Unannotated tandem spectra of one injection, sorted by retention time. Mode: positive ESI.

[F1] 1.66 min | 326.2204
213.124 ... 100
183.147 ... 15
86.100 ... 10
135.063 ... 8
71.071 ... 8
270.098 ... 8
173.060 ... 7
70.070 ... 7
278.129 ... 7
116.068 ... 6
146.033 ... 6
214.130 ... 6
276.187 ... 5
172.039 ... 5
212.883 ... 5
195.111 ... 4

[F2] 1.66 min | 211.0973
168.070 ... 100
183.094 ... 44
196.063 ... 42
197.066 ... 27
184.095 ... 16
169.071 ... 16
114.088 ... 11
153.067 ... 11
182.082 ... 11
116.972 ... 10
95.063 ... 9
170.071 ... 9
84.083 ... 7
145.064 ... 7
179.065 ... 7
120.081 ... 7
181.079 ... 7
154.085 ... 6
167.063 ... 6

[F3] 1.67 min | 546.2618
332.144 ... 100
235.095 ... 50
187.103 ... 35
157.095 ... 31
185.092 ... 25
203.106 ... 25
142.086 ... 18
215.129 ... 17
333.145 ... 17
188.097 ... 14
119.077 ... 11
344.181 ... 11
499.156 ... 11
226.116 ... 11
268.122 ... 11
338.176 ... 11
341.184 ... 10
202.100 ... 10
125.077 ... 9
315.117 ... 9
314.134 ... 9
169.100 ... 8
302.128 ... 8
245.077 ... 8
403.193 ... 8
158.096 ... 7
213.092 ... 7
535.261 ... 7
231.079 ... 7
269.104 ... 6
297.141 ... 6
336.152 ... 6
308.157 ... 5
230.124 ... 5

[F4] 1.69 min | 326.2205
213.122 ... 100
214.126 ... 15
116.071 ... 12
211.142 ... 7
211.068 ... 6
86.099 ... 6
185.033 ... 6
98.059 ... 6
152.079 ... 5
215.124 ... 5
220.148 ... 5
130.061 ... 5
176.024 ... 5
188.071 ... 5
146.025 ... 5
197.128 ... 5
108.056 ... 5
183.164 ... 5
300.104 ... 5
156.090 ... 5
70.075 ... 4
120.095 ... 4
307.179 ... 4

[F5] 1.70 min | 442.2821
230.113 ... 100
213.087 ... 20
244.127 ... 10
185.168 ... 10
86.099 ... 9
147.082 ... 9
173.131 ... 6
133.063 ... 5
231.110 ... 5
184.106 ... 5
214.091 ... 4
70.063 ... 3
288.091 ... 3
310.135 ... 3
169.125 ... 3
271.083 ... 3
212.101 ... 3
335.077 ... 3
116.071 ... 2
185.097 ... 2
233.063 ... 2
266.100 ... 2
232.107 ... 2
71.071 ... 2
121.082 ... 2
306.051 ... 2
320.092 ... 2
141.111 ... 2
98.062 ... 2
181.091 ... 2
344.133 ... 2
187.172 ... 2
197.119 ... 2
249.160 ... 2
324.233 ... 2
188.075 ... 2

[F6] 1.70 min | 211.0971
168.069 ... 100
196.064 ... 53
183.094 ... 37
169.070 ... 14
110.075 ... 11
182.088 ... 8
197.067 ... 8
70.069 ... 8
170.071 ... 5
167.149 ... 5
200.057 ... 5
84.060 ... 4
161.107 ... 4
179.064 ... 4
95.050 ... 4
115.057 ... 4
134.065 ... 4
195.058 ... 4
166.071 ... 4
142.059 ... 4
184.097 ... 4
207.132 ... 3
156.090 ... 3

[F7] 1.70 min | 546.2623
332.147 ... 100
235.091 ... 69
187.106 ... 65
185.099 ... 23
230.118 ... 20
157.097 ... 20
186.094 ... 18
215.105 ... 17
333.149 ... 15
314.140 ... 14
334.140 ... 14
245.079 ... 14
70.069 ... 12
296.120 ... 11
158.103 ... 11
312.147 ... 11
188.099 ... 11
299.188 ... 11
152.071 ... 10
327.201 ... 10
173.093 ... 10
154.066 ... 9
170.071 ... 9
217.081 ... 9
203.106 ... 9
231.093 ... 9
214.209 ... 8
138.065 ... 8
143.090 ... 8
199.104 ... 8
279.117 ... 8
371.215 ... 8
395.929 ... 7
127.109 ... 7
259.087 ... 7
224.098 ... 6

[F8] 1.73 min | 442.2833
230.114 ... 100
213.088 ... 21
231.119 ... 15
185.166 ... 10
244.131 ... 10
86.096 ... 10
147.075 ... 10
70.068 ... 6
173.129 ... 5
232.116 ... 4
133.062 ... 4
329.191 ... 3
130.051 ... 3
184.113 ... 3
214.102 ... 2
212.111 ... 2
123.117 ... 2
197.120 ... 2
144.042 ... 2
283.136 ... 2
195.085 ... 2
307.101 ... 2
183.148 ... 1
200.147 ... 1
327.179 ... 1
143.121 ... 1
188.071 ... 1
227.104 ... 1
158.096 ... 1
169.133 ... 1
185.076 ... 1
242.157 ... 1
177.108 ... 1
155.081 ... 1
167.090 ... 1
314.178 ... 1

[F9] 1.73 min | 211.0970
168.068 ... 100
196.062 ... 39
183.092 ... 36
169.070 ... 14
197.069 ... 13
184.093 ... 11
181.076 ... 11
144.083 ... 5
141.056 ... 5
182.084 ... 4
138.125 ... 4
166.066 ... 3
140.046 ... 3
167.059 ... 3
122.073 ... 2
121.075 ... 2
178.026 ... 2
193.069 ... 2
208.042 ... 2
83.063 ... 2
118.057 ... 2
194.080 ... 2
198.075 ... 2
116.071 ... 2
182.820 ... 2
192.069 ... 2
133.078 ... 2
170.071 ... 1
142.051 ... 1

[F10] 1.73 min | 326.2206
213.124 ... 100
116.072 ... 20
214.126 ... 12
190.025 ... 9
184.150 ... 7
70.066 ... 6
211.142 ... 6
86.100 ... 5
282.118 ... 5
243.140 ... 5
103.054 ... 4
122.101 ... 4
254.115 ... 4
114.040 ... 4
229.155 ... 4
141.115 ... 3
167.108 ... 3
183.154 ... 3
274.114 ... 3
319.101 ... 3
71.071 ... 3
195.089 ... 3
213.261 ... 2

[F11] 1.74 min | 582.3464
129.102 ... 100
215.138 ... 93
240.131 ... 52
368.192 ... 37
465.240 ... 24
239.149 ... 20
351.165 ... 19
241.129 ... 14
343.230 ... 13
216.144 ... 13
344.230 ... 12
306.710 ... 11
130.102 ... 11
565.295 ... 10
139.085 ... 10
333.154 ... 9
70.064 ... 9
466.245 ... 9
352.162 ... 8
391.945 ... 8
84.076 ... 7
167.084 ... 7
140.087 ... 7
484.237 ... 7
175.095 ... 7
197.120 ... 7
226.164 ... 7
448.230 ... 7
155.081 ... 7
168.024 ... 6
249.100 ... 6
179.090 ... 6
357.203 ... 6
505.170 ... 6
203.098 ... 6
227.152 ... 6

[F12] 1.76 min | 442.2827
230.115 ... 100
213.090 ... 18
244.132 ... 11
231.118 ... 9
185.167 ... 8
147.080 ... 5
70.067 ... 4
86.097 ... 4
173.129 ... 4
186.164 ... 3
133.061 ... 3
227.107 ... 2
329.188 ... 2
212.097 ... 2
214.100 ... 2
72.085 ... 1
167.091 ... 1

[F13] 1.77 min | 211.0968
168.070 ... 100
196.064 ... 63
183.093 ... 34
169.072 ... 13
197.070 ... 12
184.095 ... 9
182.082 ... 8
140.054 ... 5
181.071 ... 4
167.068 ... 3
154.074 ... 2
141.062 ... 2
157.080 ... 2
110.071 ... 2
209.074 ... 2
156.079 ... 2
192.069 ... 1
131.064 ... 1
93.045 ... 1
185.103 ... 1
84.083 ... 1
115.057 ... 1
92.055 ... 1
164.050 ... 1
168.885 ... 1
200.058 ... 1
191.117 ... 1
193.069 ... 1
195.965 ... 1
119.064 ... 1
195.050 ... 1

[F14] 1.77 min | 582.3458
215.141 ... 100
129.102 ... 46
465.242 ... 26
240.131 ... 21
343.230 ... 19
368.192 ... 18
84.082 ... 16
351.169 ... 15
195.079 ... 15
216.143 ... 9
167.080 ... 8
226.146 ... 8
441.179 ... 7
352.168 ... 6
484.238 ... 6
350.196 ... 6
244.130 ... 5
223.070 ... 5
225.125 ... 5
448.218 ... 5
271.095 ... 5
536.310 ... 5
111.093 ... 5
347.181 ... 5
413.174 ... 5
251.097 ... 5
180.078 ... 4
376.183 ... 4
245.103 ... 4
454.302 ... 4
130.110 ... 4
139.086 ... 4
197.139 ... 4
211.088 ... 4
252.098 ... 4
491.258 ... 4

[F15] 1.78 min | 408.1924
245.114 ... 100
213.123 ... 17
187.077 ... 11
246.117 ... 11
233.138 ... 11
181.101 ... 9
170.047 ... 9
211.996 ... 9
86.106 ... 9
197.139 ... 9
349.131 ... 9
220.081 ... 8
275.129 ... 8
136.080 ... 8
171.154 ... 8
170.155 ... 7
68.057 ... 7
137.086 ... 7
205.111 ... 7
243.141 ... 7
211.134 ... 7
70.070 ... 6
84.048 ... 6
227.095 ... 6
178.077 ... 6
251.148 ... 6
199.134 ... 6
239.054 ... 6
260.074 ... 6
255.092 ... 5
280.153 ... 5
261.118 ... 5
348.191 ... 5

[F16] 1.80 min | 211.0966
168.071 ... 100
196.064 ... 60
183.092 ... 39
169.075 ... 15
197.069 ... 8
184.096 ... 8
182.085 ... 5
167.066 ... 5
181.080 ... 4
193.078 ... 3
118.050 ... 3
129.071 ... 3
141.056 ... 2
192.071 ... 2
115.051 ... 2
170.074 ... 2
123.054 ... 1
173.212 ... 1
91.054 ... 1
144.068 ... 1
92.054 ... 1
199.059 ... 1
140.050 ... 1
143.060 ... 1
105.050 ... 1

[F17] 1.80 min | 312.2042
213.126 ... 100
116.072 ... 37
70.069 ... 24
214.127 ... 13
169.137 ... 10
215.137 ... 9
256.091 ... 9
193.123 ... 7
110.072 ... 7
152.076 ... 7
156.075 ... 7
130.066 ... 6
261.083 ... 6
98.058 ... 6
84.083 ... 6
164.050 ... 6
148.121 ... 5
245.164 ... 5
181.170 ... 5
153.143 ... 5
197.121 ... 5
176.093 ... 5
213.028 ... 4
86.094 ... 4
96.047 ... 3
179.049 ... 3

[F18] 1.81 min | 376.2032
312.192 ... 100
239.138 ... 41
294.181 ... 36
229.156 ... 33
181.098 ... 32
125.072 ... 18
183.083 ... 14
153.107 ... 14
137.071 ... 13
154.101 ... 13
240.146 ... 13
313.195 ... 11
230.153 ... 10
187.060 ... 10
123.090 ... 10
245.097 ... 10
160.122 ... 8
216.137 ... 8
116.072 ... 8
126.071 ... 8
217.089 ... 8
218.092 ... 8
216.053 ... 8
267.146 ... 7
241.158 ... 7
372.078 ... 7
151.083 ... 7
193.141 ... 7
197.121 ... 7
296.199 ... 7
295.171 ... 7
124.082 ... 6
292.175 ... 6
248.187 ... 6
148.043 ... 6
259.838 ... 6

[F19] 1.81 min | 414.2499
244.131 ... 100
147.082 ... 47
245.134 ... 31
143.119 ... 20
213.121 ... 16
72.079 ... 13
203.109 ... 11
289.122 ... 8
70.065 ... 8
227.101 ... 7
178.052 ... 7
84.083 ... 6
113.070 ... 6
296.166 ... 5
131.064 ... 5
171.120 ... 5
228.110 ... 5
86.106 ... 5
199.144 ... 5
204.090 ... 5
302.141 ... 5
181.101 ... 4
183.116 ... 4
328.161 ... 4
226.117 ... 4
229.156 ... 4
307.181 ... 4
224.099 ... 4
248.036 ... 4
219.137 ... 4
241.079 ... 4
130.052 ... 3
70.026 ... 3

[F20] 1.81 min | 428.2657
244.130 ... 100
147.079 ... 25
227.107 ... 19
226.117 ... 10
217.117 ... 9
185.122 ... 7
225.121 ... 6
245.131 ... 6
84.083 ... 6
246.140 ... 5
270.183 ... 5
296.122 ... 5
86.094 ... 5
116.068 ... 5
157.138 ... 5
212.135 ... 5
158.136 ... 5
169.134 ... 5
200.108 ... 5
68.047 ... 4
132.044 ... 4
232.167 ... 4
314.187 ... 4
181.101 ... 4
233.074 ... 4
138.095 ... 4
175.079 ... 4
331.135 ... 4
148.082 ... 4
224.195 ... 4
357.205 ... 4
362.137 ... 3
167.085 ... 3
130.047 ... 3
237.136 ... 3
249.091 ... 3

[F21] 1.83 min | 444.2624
244.130 ... 100
230.114 ... 42
147.077 ... 35
173.131 ... 26
227.101 ... 15
70.066 ... 11
245.132 ... 9
169.133 ... 9
213.088 ... 8
130.051 ... 7
231.116 ... 5
185.171 ... 4
197.134 ... 4
134.058 ... 3
226.120 ... 3
186.168 ... 3
110.074 ... 3
86.099 ... 3
212.103 ... 3
261.128 ... 3
198.117 ... 2
87.100 ... 2
232.108 ... 2
351.098 ... 2
170.133 ... 2
185.086 ... 2
148.082 ... 2
132.058 ... 2
201.129 ... 2
223.113 ... 2
327.007 ... 2
284.082 ... 2
246.132 ... 2
168.082 ... 2
84.083 ... 2
191.064 ... 2

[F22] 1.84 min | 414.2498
244.130 ... 100
147.079 ... 43
213.126 ... 26
70.068 ... 15
130.054 ... 15
171.143 ... 10
227.095 ... 10
86.099 ... 8
143.119 ... 6
192.079 ... 6
245.135 ... 6
156.083 ... 5
214.129 ... 5
230.160 ... 4
227.166 ... 4
368.177 ... 4
326.108 ... 4
115.091 ... 3
173.094 ... 3
272.166 ... 3
102.021 ... 3
127.081 ... 3
203.107 ... 3
95.050 ... 3
129.108 ... 3
72.079 ... 3
215.144 ... 3
295.102 ... 3
85.074 ... 3
183.157 ... 2
281.210 ... 2
198.124 ... 2
212.132 ... 1

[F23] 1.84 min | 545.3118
230.113 ... 100
215.140 ... 95
331.165 ... 39
316.189 ... 23
199.105 ... 15
119.085 ... 14
195.080 ... 14
213.089 ... 14
181.099 ... 13
231.111 ... 12
216.142 ... 11
171.112 ... 11
140.072 ... 11
168.074 ... 9
298.179 ... 9
287.141 ... 8
299.189 ... 8
332.163 ... 8
264.137 ... 7
350.167 ... 7
202.122 ... 7
252.092 ... 7
270.115 ... 7
234.109 ... 7
70.070 ... 7
169.125 ... 7
246.122 ... 7
317.184 ... 7
277.131 ... 6
156.059 ... 6
266.101 ... 6
410.225 ... 6
201.084 ... 6
186.093 ... 5
368.165 ... 5
136.050 ... 5

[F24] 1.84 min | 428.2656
244.132 ... 100
147.079 ... 56
183.148 ... 22
217.119 ... 17
157.131 ... 16
227.102 ... 15
86.100 ... 15
314.174 ... 14
181.092 ... 12
246.132 ... 10
203.087 ... 10
129.070 ... 9
274.126 ... 8
149.107 ... 8
185.124 ... 8
199.094 ... 8
226.116 ... 8
130.053 ... 7
167.076 ... 7
211.143 ... 7
214.117 ... 7
295.146 ... 7
229.160 ... 7
245.129 ... 7
283.148 ... 7
70.067 ... 7
98.060 ... 7
194.054 ... 6
225.108 ... 6
228.110 ... 6
394.120 ... 6
169.142 ... 6
197.138 ... 6
308.052 ... 6
311.215 ... 6
148.089 ... 5

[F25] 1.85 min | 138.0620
92.050 ... 100
120.046 ... 69
93.054 ... 21
121.047 ... 9

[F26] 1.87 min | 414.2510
244.130 ... 100
147.078 ... 31
227.104 ... 27
213.125 ... 14
130.051 ... 14
245.127 ... 13
143.119 ... 11
70.067 ... 4
116.074 ... 4
219.107 ... 3
197.129 ... 3
86.100 ... 3
171.143 ... 2
72.079 ... 2
276.198 ... 2
101.073 ... 2
216.127 ... 2
328.141 ... 2
155.073 ... 2
82.027 ... 2
190.070 ... 2
277.003 ... 2
212.033 ... 2
214.112 ... 1
268.133 ... 1
300.149 ... 1
148.082 ... 1
347.168 ... 1
131.049 ... 1
355.195 ... 1
115.091 ... 1
144.117 ... 1
198.127 ... 1
280.131 ... 1
185.094 ... 1
326.189 ... 1

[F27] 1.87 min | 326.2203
213.125 ... 100
70.066 ... 21
190.033 ... 19
86.098 ... 15
229.160 ... 14
116.076 ... 12
146.030 ... 10
169.134 ... 9
183.155 ... 8
114.041 ... 8
181.097 ... 7
215.144 ... 7
227.114 ... 7
84.083 ... 6
120.046 ... 6
214.125 ... 6
172.044 ... 6
225.015 ... 6
153.071 ... 6
117.069 ... 5
132.109 ... 5
163.136 ... 5
196.066 ... 5
144.053 ... 5
311.215 ... 5
118.071 ... 5
176.118 ... 5
219.070 ... 5
262.134 ... 5
261.148 ... 4
283.105 ... 4
156.083 ... 4
311.102 ... 4
281.156 ... 4
135.100 ... 4

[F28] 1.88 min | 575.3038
428.213 ... 100
331.159 ... 53
217.132 ... 53
245.129 ... 40
244.138 ... 34
226.121 ... 32
216.097 ... 31
429.218 ... 30
234.118 ... 21
70.066 ... 17
314.137 ... 17
342.180 ... 16
120.084 ... 15
261.117 ... 15
198.124 ... 13
233.128 ... 11
218.129 ... 11
246.137 ... 11
98.063 ... 9
219.136 ... 9
323.173 ... 9
237.951 ... 8
295.102 ... 8
181.101 ... 8
159.091 ... 7
167.096 ... 7
313.153 ... 7
225.015 ... 7
155.081 ... 7
225.140 ... 7
227.104 ... 6
393.082 ... 6
185.091 ... 6
86.100 ... 6
102.060 ... 6
241.118 ... 6

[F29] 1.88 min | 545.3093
230.114 ... 100
215.140 ... 51
244.127 ... 26
102.054 ... 17
304.149 ... 15
213.097 ... 14
147.075 ... 14
504.025 ... 13
271.126 ... 12
196.068 ... 11
184.150 ... 11
252.091 ... 11
332.151 ... 11
70.070 ... 11
235.098 ... 11
168.066 ... 10
143.129 ... 10
310.114 ... 10
195.080 ... 9
185.094 ... 9
314.161 ... 9
284.135 ... 8
183.088 ... 8
280.088 ... 8
343.921 ... 8
236.077 ... 8
281.146 ... 8
331.156 ... 8
203.090 ... 8
228.109 ... 8
229.124 ... 8
245.120 ... 8
453.187 ... 8
495.348 ... 8
234.854 ... 7
261.123 ... 7

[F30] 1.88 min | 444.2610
244.130 ... 100
230.117 ... 44
245.127 ... 41
227.108 ... 31
231.105 ... 30
169.134 ... 29
147.078 ... 28
173.129 ... 22
261.122 ... 19
228.101 ... 18
86.096 ... 16
201.123 ... 16
326.175 ... 15
70.067 ... 14
184.118 ... 12
129.101 ... 11
185.091 ... 11
164.090 ... 11
197.128 ... 11
84.042 ... 11
159.091 ... 11
166.048 ... 11
300.116 ... 11
212.098 ... 10
238.108 ... 10
252.148 ... 10
174.127 ... 10
331.169 ... 10
98.063 ... 10
239.093 ... 10
115.091 ... 9
177.092 ... 9
185.158 ... 9
246.134 ... 9
332.156 ... 9
116.078 ... 9

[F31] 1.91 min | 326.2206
213.124 ... 100
70.069 ... 26
214.124 ... 16
190.037 ... 16
146.026 ... 9
215.137 ... 9
116.071 ... 8
166.097 ... 6
183.147 ... 6
86.094 ... 6
212.135 ... 5
87.102 ... 5
144.045 ... 5
98.063 ... 5
139.041 ... 5
180.047 ... 5
154.075 ... 5
245.133 ... 5
254.095 ... 5
211.161 ... 4
271.105 ... 4
222.099 ... 4
229.159 ... 4
301.166 ... 4
181.110 ... 4
322.241 ... 4
275.055 ... 4
283.094 ... 4
313.254 ... 4
100.023 ... 3
149.076 ... 3
173.052 ... 3
209.110 ... 3
110.074 ... 3
122.066 ... 3

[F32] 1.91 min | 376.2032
312.190 ... 100
229.160 ... 83
233.136 ... 47
153.102 ... 40
136.078 ... 31
221.132 ... 26
294.186 ... 22
155.082 ... 19
313.192 ... 18
116.069 ... 18
149.068 ... 17
70.070 ... 17
262.111 ... 16
125.077 ... 16
267.141 ... 14
183.079 ... 14
220.147 ... 13
164.074 ... 12
231.157 ... 12
190.132 ... 11
124.070 ... 11
86.100 ... 10
181.100 ... 10
182.057 ... 10
126.073 ... 10
238.148 ... 9
264.109 ... 9
211.147 ... 9
212.147 ... 9
258.155 ... 9
120.081 ... 9
279.120 ... 9
151.122 ... 9
102.054 ... 8
217.103 ... 8
218.106 ... 8

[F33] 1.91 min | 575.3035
428.214 ... 100
245.128 ... 35
217.130 ... 29
226.121 ... 29
120.085 ... 28
331.156 ... 26
429.221 ... 25
244.130 ... 16
323.172 ... 14
216.100 ... 14
246.139 ... 14
234.116 ... 12
218.138 ... 12
342.171 ... 11
70.064 ... 10
198.123 ... 10
328.172 ... 9
312.142 ... 9
212.098 ... 8
286.165 ... 8
227.113 ... 8
332.177 ... 8
442.238 ... 8
352.151 ... 7
136.073 ... 6
219.146 ... 6
98.063 ... 6
368.178 ... 6
229.126 ... 6
324.100 ... 6
154.091 ... 6
215.139 ... 6
200.094 ... 6
357.168 ... 6
151.125 ... 6
287.152 ... 6

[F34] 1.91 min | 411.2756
213.125 ... 100
244.130 ... 28
214.128 ... 20
171.149 ... 20
72.079 ... 14
116.069 ... 12
147.080 ... 10
227.104 ... 9
282.141 ... 6
245.138 ... 5
112.089 ... 5
70.066 ... 4
130.044 ... 4
215.125 ... 4
141.108 ... 4
221.113 ... 4
159.953 ... 4
171.085 ... 3
243.102 ... 3
143.121 ... 3
199.148 ... 3
236.116 ... 3
203.089 ... 3
312.183 ... 3
313.175 ... 3
359.195 ... 3
92.061 ... 3
255.143 ... 3
302.129 ... 3
169.134 ... 3
185.164 ... 3
234.122 ... 3
350.669 ... 3
361.203 ... 3
396.243 ... 3
110.060 ... 3

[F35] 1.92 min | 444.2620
244.131 ... 100
147.075 ... 28
173.128 ... 27
245.126 ... 16
231.097 ... 15
230.114 ... 9
86.097 ... 9
227.106 ... 7
185.155 ... 7
174.124 ... 6
261.124 ... 6
228.105 ... 6
198.124 ... 5
98.069 ... 5
213.092 ... 5
134.886 ... 5
328.153 ... 5
148.074 ... 4
134.095 ... 4
201.120 ... 4
216.083 ... 4
185.101 ... 4
196.075 ... 4
297.131 ... 4
70.070 ... 4
232.138 ... 4
398.956 ... 4
432.691 ... 4
169.125 ... 4
215.088 ... 4
102.054 ... 3
214.129 ... 3
258.114 ... 3
72.090 ... 3
112.109 ... 3
71.066 ... 3

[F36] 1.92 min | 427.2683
314.172 ... 100
217.123 ... 80
183.149 ... 23
215.145 ... 23
244.136 ... 21
211.148 ... 21
86.096 ... 14
218.121 ... 12
266.143 ... 10
253.111 ... 9
102.054 ... 9
187.103 ... 8
197.138 ... 8
70.071 ... 8
130.066 ... 8
140.072 ... 7
147.080 ... 7
265.146 ... 7
400.217 ... 7
99.063 ... 7
216.136 ... 7
296.164 ... 7
185.094 ... 7
243.131 ... 7
242.148 ... 7
193.132 ... 6
209.101 ... 6
227.095 ... 6
191.999 ... 6
315.179 ... 6
195.121 ... 6
207.116 ... 6
224.939 ... 6
251.127 ... 6
257.153 ... 6
308.130 ... 6

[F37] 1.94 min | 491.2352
229.157 ... 100
244.134 ... 63
341.182 ... 63
182.047 ... 56
217.135 ... 32
171.079 ... 31
245.127 ... 27
230.157 ... 16
120.084 ... 15
263.067 ... 15
246.049 ... 14
136.045 ... 13
183.148 ... 12
147.074 ... 12
164.033 ... 11
211.143 ... 11
376.186 ... 10
218.135 ... 9
228.036 ... 9
410.187 ... 9
126.063 ... 9
183.051 ... 9
233.127 ... 8
195.112 ... 7
272.114 ... 7
268.122 ... 6
221.062 ... 6
227.112 ... 6
151.115 ... 6
360.126 ... 6
409.210 ... 6
148.063 ... 6
181.058 ... 5
199.099 ... 5
98.067 ... 5
262.144 ... 5

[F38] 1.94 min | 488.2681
229.157 ... 100
244.129 ... 67
217.133 ... 38
341.183 ... 37
182.048 ... 36
183.149 ... 21
245.134 ... 19
215.143 ... 19
129.064 ... 17
70.067 ... 15
181.098 ... 14
147.078 ... 13
230.155 ... 12
195.108 ... 9
120.086 ... 9
211.152 ... 9
263.066 ... 8
130.052 ... 8
213.100 ... 8
86.100 ... 7
168.066 ... 7
227.101 ... 7
258.108 ... 7
212.107 ... 7
196.111 ... 7
218.131 ... 7
209.107 ... 6
342.192 ... 6
223.079 ... 6
312.172 ... 6
157.056 ... 5
167.086 ... 5
351.158 ... 5
141.070 ... 5
171.080 ... 5
427.207 ... 5

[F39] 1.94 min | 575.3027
428.216 ... 100
331.159 ... 68
217.132 ... 67
245.131 ... 44
120.081 ... 32
234.104 ... 31
226.119 ... 23
314.134 ... 22
360.156 ... 19
198.120 ... 18
216.099 ... 18
332.172 ... 14
227.111 ... 13
215.134 ... 12
429.216 ... 11
244.139 ... 10
470.253 ... 10
126.055 ... 10
324.168 ... 10
218.134 ... 9
321.121 ... 9
325.168 ... 9
427.035 ... 8
212.136 ... 8
228.105 ... 8
298.154 ... 8
239.064 ... 8
442.221 ... 8
74.062 ... 8
223.165 ... 8
268.091 ... 8
203.069 ... 7
264.108 ... 7
115.092 ... 7
143.083 ... 7
333.164 ... 7

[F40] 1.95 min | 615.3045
247.114 ... 100
240.132 ... 15
369.178 ... 12
129.104 ... 11
209.095 ... 11
248.112 ... 8
351.171 ... 8
222.124 ... 8
249.108 ... 6
241.136 ... 5
150.057 ... 5
181.094 ... 4
212.131 ... 4
376.154 ... 3
310.204 ... 3
205.098 ... 3
358.145 ... 3
466.233 ... 3
84.083 ... 3
286.138 ... 3
337.179 ... 3
323.171 ... 2
72.964 ... 2
234.100 ... 2
298.114 ... 2
341.179 ... 2
370.182 ... 2
241.039 ... 2
340.148 ... 2
156.075 ... 2
302.155 ... 2
309.206 ... 2
339.198 ... 2
373.172 ... 2
383.188 ... 2
422.346 ... 2

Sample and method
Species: Pseudomonas aeruginosa
MS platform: microTOF LC
Sample: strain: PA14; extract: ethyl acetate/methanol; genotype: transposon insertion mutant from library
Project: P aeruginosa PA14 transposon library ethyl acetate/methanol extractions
